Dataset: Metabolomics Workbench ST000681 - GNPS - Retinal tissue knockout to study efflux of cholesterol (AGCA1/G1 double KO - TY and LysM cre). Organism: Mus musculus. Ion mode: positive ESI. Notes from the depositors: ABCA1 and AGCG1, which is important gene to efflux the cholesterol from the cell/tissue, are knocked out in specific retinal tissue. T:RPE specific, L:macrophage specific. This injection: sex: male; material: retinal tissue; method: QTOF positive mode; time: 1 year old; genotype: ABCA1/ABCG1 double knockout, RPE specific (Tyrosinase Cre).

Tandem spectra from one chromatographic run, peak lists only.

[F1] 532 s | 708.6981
(59.0629, 15)
(301.1423, 7)
(407.2560, 2)
(413.2661, 26)
(579.5360, 100)
(632.6356, 10)
(658.6597, 3)
(676.6359, 2)
(691.4199, 8)
(694.5347, 18)
(708.6979, 81)

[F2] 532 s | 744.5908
(301.1403, 4)
(413.2646, 17)
(579.5322, 84)
(632.6385, 7)
(650.6506, 3)
(658.6509, 4)
(663.4586, 2)
(691.4085, 6)
(694.5347, 12)
(708.6001, 2)
(708.6995, 100)
(744.5856, 8)

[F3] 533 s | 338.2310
(59.0626, 100)
(60.0651, 14)
(60.0829, 20)
(101.0606, 4)
(131.0658, 2)
(132.1384, 41)
(256.2694, 3)
(303.3116, 3)

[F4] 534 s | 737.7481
(88.1129, 3)
(632.6347, 12)
(672.6235, 100)
(698.6448, 12)
(737.7513, 10)

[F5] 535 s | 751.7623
(88.1135, 5)
(579.5361, 4)
(632.6362, 13)
(639.4952, 3)
(672.6228, 100)
(698.6526, 8)
(702.5645, 2)
(710.3913, 6)
(711.3824, 2)
(720.5183, 4)
(720.5850, 4)
(737.5170, 3)
(737.5917, 16)
(737.6502, 3)
(737.7476, 26)
(751.7549, 6)

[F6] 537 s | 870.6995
(184.0727, 4)
(366.2655, 12)
(371.2006, 2)
(525.4263, 3)
(600.5172, 2)
(724.5133, 2)
(783.5884, 100)
(783.7451, 5)
(853.6871, 4)
(870.7029, 21)

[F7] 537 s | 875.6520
(59.0625, 5)
(184.0741, 6)
(366.2650, 11)
(525.4324, 11)
(724.4919, 5)
(783.4552, 3)
(783.5961, 100)
(783.7365, 6)
(788.6229, 9)
(853.6754, 4)
(853.7110, 3)
(870.4115, 3)
(870.4598, 4)
(870.5742, 6)
(870.6243, 4)
(870.7017, 43)
(870.7627, 4)
(875.6613, 62)

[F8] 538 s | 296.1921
(121.0285, 3)
(130.1593, 3)
(149.0234, 100)
(205.0863, 17)
(279.1606, 13)

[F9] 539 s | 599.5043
(149.0245, 20)
(205.0850, 12)
(239.0951, 3)
(279.1556, 5)
(279.1679, 7)
(296.1693, 3)
(296.2422, 3)
(307.1065, 2)
(363.1663, 3)
(475.2775, 5)
(475.3006, 4)
(475.3304, 2)
(478.3204, 3)
(478.3894, 100)
(478.4591, 3)
(492.4020, 21)
(492.4249, 12)
(492.4667, 2)

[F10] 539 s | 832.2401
(239.0938, 3)
(299.0607, 4)
(355.0697, 15)
(429.0886, 3)
(441.2912, 4)
(503.1082, 2)
(647.4589, 100)
(709.3731, 14)
(750.5556, 19)
(832.2387, 67)

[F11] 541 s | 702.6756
(59.0639, 2)
(357.2775, 3)
(429.2993, 5)
(579.5330, 17)
(601.5135, 23)
(699.4919, 87)
(699.5936, 100)
(702.6694, 7)

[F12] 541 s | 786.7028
(88.1135, 5)
(184.0738, 22)
(207.9988, 4)
(339.2856, 2)
(357.2757, 2)
(429.2979, 4)
(579.5374, 20)
(601.5143, 24)
(699.4944, 100)
(699.6006, 96)
(699.6680, 3)
(699.7054, 3)
(702.4883, 2)
(702.5355, 11)
(702.6079, 16)
(702.6691, 17)
(786.7004, 40)

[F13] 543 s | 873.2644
(184.0727, 2)
(651.5336, 63)
(695.4958, 3)
(786.6085, 4)
(806.5723, 26)
(836.5492, 100)
(836.7710, 4)
(873.2714, 9)

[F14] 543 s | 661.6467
(145.1000, 3)
(157.1021, 3)
(159.1180, 3)
(173.1340, 2)
(175.1470, 2)
(184.9618, 4)
(187.1490, 2)
(189.1674, 2)
(199.1515, 4)
(213.1637, 3)
(268.9803, 4)
(269.2267, 33)
(346.3341, 5)
(346.3568, 2)
(360.3564, 10)
(626.6138, 100)
(661.6470, 20)

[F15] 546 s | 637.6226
(59.0629, 17)
(88.1133, 3)
(265.2661, 3)
(383.3381, 6)
(559.8260, 3)
(563.5241, 3)
(581.2496, 8)
(602.5309, 4)
(602.6157, 8)
(602.6572, 5)
(619.5997, 7)
(619.6329, 10)
(619.6889, 4)
(620.4937, 4)
(620.5942, 5)
(620.6439, 56)
(635.4028, 3)
(637.6201, 100)

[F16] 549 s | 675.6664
(281.2848, 4)
(360.3518, 54)
(638.5916, 7)
(640.6284, 100)
(641.6926, 16)
(641.9233, 6)
(642.0886, 22)
(642.1245, 2)
(642.3021, 14)
(642.4759, 29)
(642.6688, 12)
(642.8830, 20)
(658.6392, 8)
(675.6656, 11)

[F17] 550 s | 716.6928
(59.0633, 23)
(680.6218, 100)
(716.6926, 79)

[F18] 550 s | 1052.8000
(184.0734, 8)
(680.6197, 18)
(716.6926, 70)
(1052.8033, 100)

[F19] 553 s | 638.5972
(57.0730, 13)
(85.1004, 3)
(223.0543, 5)
(565.2877, 4)
(621.3069, 100)
(621.6208, 17)
(621.6525, 4)
(621.6702, 8)

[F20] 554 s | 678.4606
(360.3543, 7)
(361.3581, 14)
(362.3604, 12)
(363.3628, 3)
(640.6231, 3)
(641.6328, 8)
(642.6386, 84)
(643.6402, 100)

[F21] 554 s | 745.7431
(88.1135, 3)
(642.6387, 5)
(643.6403, 20)
(644.6444, 19)
(679.6165, 100)
(745.7441, 7)

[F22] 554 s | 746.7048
(88.1133, 3)
(642.6345, 5)
(643.6411, 18)
(644.6433, 17)
(679.6170, 100)

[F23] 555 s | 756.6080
(337.2401, 3)
(355.2525, 14)
(373.2619, 3)
(605.5464, 3)
(640.6183, 2)
(641.6388, 2)
(642.6361, 4)
(643.6381, 13)
(644.6421, 13)
(679.6171, 84)
(680.6221, 4)
(686.6304, 3)
(696.5864, 27)
(745.7308, 10)
(746.5712, 2)
(746.6356, 5)
(746.7086, 9)
(756.6080, 100)

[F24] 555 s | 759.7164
(337.2480, 3)
(355.2522, 21)
(373.2638, 6)
(640.6320, 4)
(643.6389, 7)
(644.6382, 6)
(644.6667, 3)
(679.6091, 52)
(680.6247, 3)
(696.5880, 40)
(745.7027, 3)
(745.7418, 3)
(746.6024, 2)
(746.6745, 2)
(746.7145, 4)
(756.6125, 100)

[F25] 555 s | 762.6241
(184.0734, 15)
(343.2606, 2)
(355.2524, 7)
(640.6310, 3)
(643.6374, 4)
(644.6392, 3)
(679.6158, 23)
(680.6210, 100)
(696.5813, 19)
(702.6032, 7)
(756.6091, 50)
(759.5583, 3)
(759.6000, 6)
(759.6497, 2)
(759.7187, 4)

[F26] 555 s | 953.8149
(149.0232, 2)
(184.0716, 12)
(205.0863, 3)
(279.1579, 12)
(343.2582, 2)
(355.2578, 2)
(360.3519, 2)
(640.6290, 23)
(644.6476, 2)
(675.6647, 5)
(679.6217, 9)
(680.6210, 100)
(696.5939, 8)
(702.5991, 4)
(756.6025, 26)
(759.5862, 5)
(762.6095, 85)

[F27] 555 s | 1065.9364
(279.1599, 3)
(301.1421, 23)
(391.2853, 23)
(640.6328, 22)
(675.6664, 5)
(679.6182, 3)
(680.6234, 100)
(756.6119, 4)
(762.6114, 17)
(958.7764, 25)

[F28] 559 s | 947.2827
(59.0629, 4)
(355.0718, 5)
(359.0287, 3)
(429.0898, 11)
(898.7313, 5)
(906.2596, 90)
(906.6906, 6)
(947.2874, 100)

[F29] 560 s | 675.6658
(360.3528, 16)
(640.6287, 100)
(675.6670, 12)

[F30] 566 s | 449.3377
(59.0634, 100)
(149.0257, 2)
(175.1353, 4)
(197.0786, 2)
(219.0556, 2)
(279.0901, 3)
(321.2949, 2)
(352.3596, 4)
(366.2628, 30)
(366.3526, 2)
(425.3127, 10)
(442.2943, 4)
(442.3355, 12)
(449.3413, 22)

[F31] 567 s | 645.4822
(123.1207, 7)
(149.1314, 11)
(173.1304, 8)
(197.0799, 100)
(215.1762, 8)
(219.1116, 7)
(237.1129, 13)
(263.1276, 8)
(285.1520, 8)
(467.2113, 9)
(467.3034, 24)
(467.3228, 25)
(517.3517, 9)
(535.3748, 27)
(535.3905, 33)
(535.5297, 8)
(535.5682, 9)
(645.4837, 65)

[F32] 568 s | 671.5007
(133.0993, 6)
(163.1517, 5)
(177.1617, 5)
(197.0811, 65)
(231.1011, 11)
(237.1122, 10)
(273.1578, 8)
(467.3043, 17)
(467.3310, 22)
(535.3862, 65)
(535.4226, 7)
(535.4758, 5)
(535.5265, 5)
(645.4839, 100)
(645.5540, 5)
(645.5998, 32)
(645.6608, 13)
(671.5037, 22)

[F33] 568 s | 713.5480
(197.0833, 57)
(411.3484, 11)
(439.3766, 52)
(467.3223, 19)
(467.3988, 24)
(467.4247, 10)
(495.4317, 12)
(495.4532, 27)
(535.3716, 32)
(645.4919, 65)
(645.5622, 21)
(645.6122, 15)
(645.6381, 10)
(671.4785, 15)
(671.5127, 27)
(671.6315, 11)
(671.6677, 13)
(713.5509, 100)

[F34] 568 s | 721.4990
(59.0636, 7)
(197.0808, 21)
(411.3494, 7)
(439.3809, 17)
(495.4375, 13)
(535.3792, 11)
(579.5330, 9)
(580.5353, 7)
(645.4736, 7)
(645.5005, 15)
(671.4986, 12)
(671.6292, 11)
(712.6370, 20)
(712.6686, 17)
(713.5488, 51)
(713.6561, 43)
(713.7081, 7)
(721.5017, 100)

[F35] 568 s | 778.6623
(239.0637, 8)
(271.0498, 14)
(439.3782, 11)
(467.4045, 8)
(491.3420, 33)
(495.4422, 11)
(507.3387, 8)
(535.3823, 7)
(580.5460, 9)
(645.4818, 15)
(671.6425, 7)
(712.6497, 28)
(713.5544, 37)
(713.6491, 22)
(721.4933, 100)
(721.5860, 8)
(743.6232, 90)
(761.6323, 34)

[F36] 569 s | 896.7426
(721.4832, 3)
(743.6219, 6)
(778.6603, 8)
(801.5677, 2)
(801.6396, 17)
(801.7374, 5)
(833.5905, 100)
(833.7767, 3)
(896.7435, 11)

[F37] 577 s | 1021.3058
(59.0630, 3)
(603.5352, 100)
(1021.3065, 69)

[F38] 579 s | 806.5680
(184.0729, 9)
(301.1442, 5)
(366.2666, 12)
(413.2686, 100)
(579.5370, 14)
(601.5164, 15)
(699.4952, 60)
(699.6050, 6)
(699.6435, 3)
(699.6693, 2)
(806.5679, 45)

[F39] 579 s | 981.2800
(59.0638, 5)
(184.0728, 19)
(301.1393, 4)
(366.2639, 10)
(413.2638, 100)
(504.1031, 2)
(579.5391, 14)
(601.5213, 15)
(699.4948, 58)
(699.5861, 3)
(699.6403, 4)
(699.7020, 3)
(806.4387, 2)
(806.4767, 2)
(806.5704, 65)
(806.6609, 4)
(806.7930, 2)
(981.2778, 27)

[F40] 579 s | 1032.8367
(184.0728, 9)
(366.2638, 2)
(413.2681, 16)
(430.0956, 1)
(579.5350, 2)
(601.5120, 3)
(699.4880, 16)
(699.6022, 2)
(699.6754, 1)
(789.6683, 1)
(806.4684, 1)
(806.5647, 18)
(806.7529, 1)
(981.2795, 10)
(981.5946, 2)
(981.6340, 1)
(981.7733, 12)
(1032.8375, 100)

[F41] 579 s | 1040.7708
(184.0731, 5)
(413.2672, 4)
(695.5048, 20)
(699.4990, 4)
(806.5743, 6)
(981.2884, 4)
(981.7683, 5)
(1023.7374, 2)
(1032.8398, 74)
(1040.7722, 100)

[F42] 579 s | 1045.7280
(695.5038, 29)
(699.4926, 2)
(806.5699, 3)
(981.2852, 2)
(981.7667, 2)
(1023.7465, 3)
(1032.8417, 44)
(1040.7762, 97)
(1045.7305, 100)

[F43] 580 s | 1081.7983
(695.5047, 8)
(1032.8378, 17)
(1040.7675, 48)
(1045.7272, 100)
(1061.7008, 27)
(1061.8749, 8)
(1081.8071, 47)

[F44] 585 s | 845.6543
(464.3200, 3)
(464.3772, 7)
(491.3444, 4)
(495.4430, 22)
(567.4413, 6)
(623.5070, 7)
(655.5691, 41)
(743.6094, 3)
(775.5419, 8)
(781.5112, 4)
(782.5812, 4)
(793.5570, 3)
(803.6772, 5)
(811.5760, 3)
(840.6106, 83)
(840.7125, 100)
(841.1581, 64)
(841.2369, 3)

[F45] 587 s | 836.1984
(184.0729, 5)
(439.3789, 8)
(467.4105, 12)
(495.4419, 10)
(523.4725, 15)
(531.7382, 13)
(532.7462, 12)
(533.7513, 6)
(551.5024, 4)
(611.8808, 9)
(612.8857, 5)
(625.5211, 2)
(651.5349, 100)
(695.5074, 8)
(740.5678, 9)
(740.6821, 48)
(836.2003, 53)

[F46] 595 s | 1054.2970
(311.2377, 3)
(313.2751, 3)
(623.5052, 84)
(695.5015, 15)
(951.7484, 8)
(968.7737, 100)
(1054.2976, 12)

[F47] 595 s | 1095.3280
(355.0680, 3)
(503.1031, 2)
(623.5020, 52)
(695.5033, 8)
(951.7156, 2)
(951.7559, 3)
(968.7701, 100)
(1054.3008, 35)
(1054.7882, 3)
(1054.8280, 3)
(1095.3257, 14)

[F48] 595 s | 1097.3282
(429.0829, 3)
(623.5058, 55)
(695.5060, 10)
(695.5347, 2)
(887.6501, 2)
(951.7234, 2)
(951.7528, 2)
(968.7715, 100)
(1054.3057, 53)
(1054.6842, 2)
(1054.8392, 7)
(1054.8722, 2)
(1095.3301, 41)
(1095.6207, 3)
(1095.6602, 2)
(1095.7092, 5)
(1095.7856, 3)
(1097.3400, 30)

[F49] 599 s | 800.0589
(59.0622, 2)
(721.4914, 34)
(773.5408, 3)
(773.6598, 100)
(800.0617, 13)

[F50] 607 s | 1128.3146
(355.0709, 2)
(429.0892, 3)
(820.7413, 3)
(825.6959, 12)
(925.7256, 35)
(926.3265, 3)
(1001.7604, 100)
(1128.3130, 35)

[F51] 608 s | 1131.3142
(239.0953, 2)
(299.0600, 2)
(355.0704, 7)
(429.0924, 7)
(820.7382, 3)
(825.6955, 9)
(925.7285, 27)
(1001.7609, 100)
(1128.3123, 72)
(1128.7069, 2)
(1128.8365, 4)
(1128.8860, 6)
(1131.3213, 39)

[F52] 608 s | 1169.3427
(355.0731, 7)
(429.0883, 7)
(430.0803, 3)
(820.7309, 4)
(825.6735, 4)
(825.7045, 6)
(891.2561, 19)
(925.7269, 32)
(1001.7603, 99)
(1128.3190, 77)
(1128.7286, 4)
(1128.8345, 5)
(1128.8806, 6)
(1131.0760, 5)
(1131.3214, 100)
(1131.8556, 21)
(1131.9205, 3)
(1169.3531, 56)

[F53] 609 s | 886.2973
(549.4893, 1)
(573.4846, 2)
(575.5016, 2)
(580.8284, 4)
(581.8360, 43)
(582.8379, 4)
(612.8855, 2)
(613.8920, 24)
(614.8965, 2)
(846.7570, 8)
(886.2950, 100)

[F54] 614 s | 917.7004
(293.2301, 2)
(311.2391, 3)
(313.2740, 3)
(551.5060, 86)
(623.5049, 44)
(879.7458, 9)
(896.7728, 100)
(917.7015, 92)

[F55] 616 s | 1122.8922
(927.7448, 58)
(937.7959, 42)
(1029.8114, 1)
(1061.8351, 8)
(1090.8646, 9)
(1104.8800, 4)
(1122.8900, 100)

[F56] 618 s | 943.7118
(523.4722, 8)
(549.4853, 29)
(551.5057, 14)
(577.5189, 8)
(822.7523, 51)
(943.7147, 100)

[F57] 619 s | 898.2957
(203.1805, 3)
(269.2277, 4)
(287.2367, 8)
(313.2716, 8)
(339.2948, 3)
(549.4909, 18)
(551.5033, 48)
(575.5058, 57)
(577.5191, 75)
(599.5022, 15)
(603.5401, 4)
(625.5207, 38)
(827.7136, 8)
(848.7711, 100)
(863.7006, 3)
(863.7829, 19)
(881.7662, 23)
(898.3051, 9)

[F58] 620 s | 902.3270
(313.2722, 3)
(549.4905, 2)
(551.5051, 12)
(575.5049, 6)
(577.5196, 29)
(597.8633, 22)
(599.5039, 6)
(613.8903, 11)
(625.5165, 20)
(848.7689, 19)
(881.7647, 10)
(898.7877, 100)
(902.3229, 53)

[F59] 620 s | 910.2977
(565.5209, 15)
(577.5197, 12)
(597.8621, 46)
(605.8389, 10)
(606.8480, 11)
(607.8520, 11)
(608.8613, 7)
(609.8655, 9)
(610.8744, 6)
(613.8934, 24)
(625.5178, 9)
(848.7834, 10)
(881.7691, 6)
(898.7861, 69)
(902.3229, 100)
(902.4955, 7)
(902.7421, 19)
(910.3030, 75)

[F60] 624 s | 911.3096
(605.8335, 2)
(606.8470, 14)
(607.8549, 17)
(608.8613, 16)
(609.8666, 12)
(610.8727, 10)
(611.8786, 7)
(612.8841, 4)
(613.8898, 2)
(879.7433, 15)
(905.7591, 24)
(906.3183, 5)
(908.4015, 1)
(911.3083, 100)

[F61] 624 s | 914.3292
(606.8512, 4)
(607.8573, 5)
(608.8631, 11)
(609.8663, 52)
(610.8730, 56)
(611.8787, 46)
(612.8854, 30)
(613.8917, 14)
(614.8951, 2)
(905.7639, 1)
(911.3145, 14)
(911.4197, 1)
(914.3276, 100)

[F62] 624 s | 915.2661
(608.8635, 2)
(609.8681, 24)
(610.8723, 100)
(611.8785, 98)
(612.8843, 68)
(613.8914, 32)
(614.8952, 5)
(912.4175, 4)

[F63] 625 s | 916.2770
(609.8727, 2)
(610.8743, 25)
(611.8794, 100)
(612.8854, 90)
(613.8911, 47)
(614.8964, 8)
(913.4203, 4)

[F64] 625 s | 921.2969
(611.8826, 1)
(612.8871, 7)
(613.8940, 43)
(614.8986, 15)
(615.8987, 15)
(616.9018, 13)
(918.3528, 5)
(921.3032, 100)

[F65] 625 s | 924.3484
(579.5355, 19)
(613.8912, 4)
(614.8969, 9)
(615.9007, 12)
(616.9045, 11)
(623.5042, 5)
(634.8657, 2)
(635.8680, 4)
(651.5344, 4)
(907.7735, 4)
(921.3037, 100)

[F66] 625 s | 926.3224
(579.5347, 5)
(635.8755, 2)
(924.3152, 100)
(924.8041, 5)
(926.3199, 26)

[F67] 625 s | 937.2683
(579.5397, 5)
(580.5429, 6)
(581.5463, 5)
(924.3140, 100)
(925.8149, 3)
(926.3197, 78)
(926.8059, 35)
(937.2685, 66)

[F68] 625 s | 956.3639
(59.0631, 9)
(580.5372, 2)
(581.5438, 2)
(924.3118, 60)
(924.7961, 2)
(926.3193, 46)
(926.8118, 15)
(937.2722, 76)
(956.3629, 100)

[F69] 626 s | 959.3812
(59.0638, 6)
(924.3135, 9)
(926.3162, 7)
(926.8096, 3)
(937.2704, 11)
(956.3628, 22)
(956.7731, 6)
(959.3790, 100)

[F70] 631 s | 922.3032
(551.5024, 30)
(579.5327, 2)
(824.7713, 23)
(891.8137, 67)
(922.3034, 100)

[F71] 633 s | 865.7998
(549.4873, 10)
(551.5036, 55)
(577.5194, 100)
(579.5345, 9)
(605.5493, 2)
(850.7856, 86)
(865.7905, 47)

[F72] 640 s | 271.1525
(57.0754, 4)
(60.0471, 5)
(128.9536, 6)
(142.0849, 5)
(154.0812, 4)
(156.0734, 7)
(163.9783, 13)
(184.9609, 7)
(187.1432, 7)
(187.9756, 4)
(205.9858, 23)
(206.0011, 4)
(229.0005, 12)
(229.1631, 3)
(248.0321, 6)
(254.0980, 3)
(254.1565, 6)
(271.1504, 100)

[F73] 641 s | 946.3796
(551.5124, 3)
(563.5041, 7)
(565.5205, 13)
(577.5198, 11)
(579.5343, 5)
(591.5338, 15)
(593.5571, 3)
(605.5563, 2)
(864.5424, 2)
(864.5892, 4)
(864.7964, 100)
(946.3902, 11)

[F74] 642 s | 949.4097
(563.5056, 6)
(565.5275, 13)
(577.5202, 11)
(579.5325, 5)
(591.5374, 15)
(612.8919, 10)
(613.8884, 5)
(644.9421, 24)
(645.9576, 10)
(864.5750, 6)
(864.7983, 100)
(946.3862, 29)
(946.7136, 4)
(946.7441, 5)
(946.7785, 5)
(946.8373, 18)
(946.9122, 4)
(949.4038, 69)
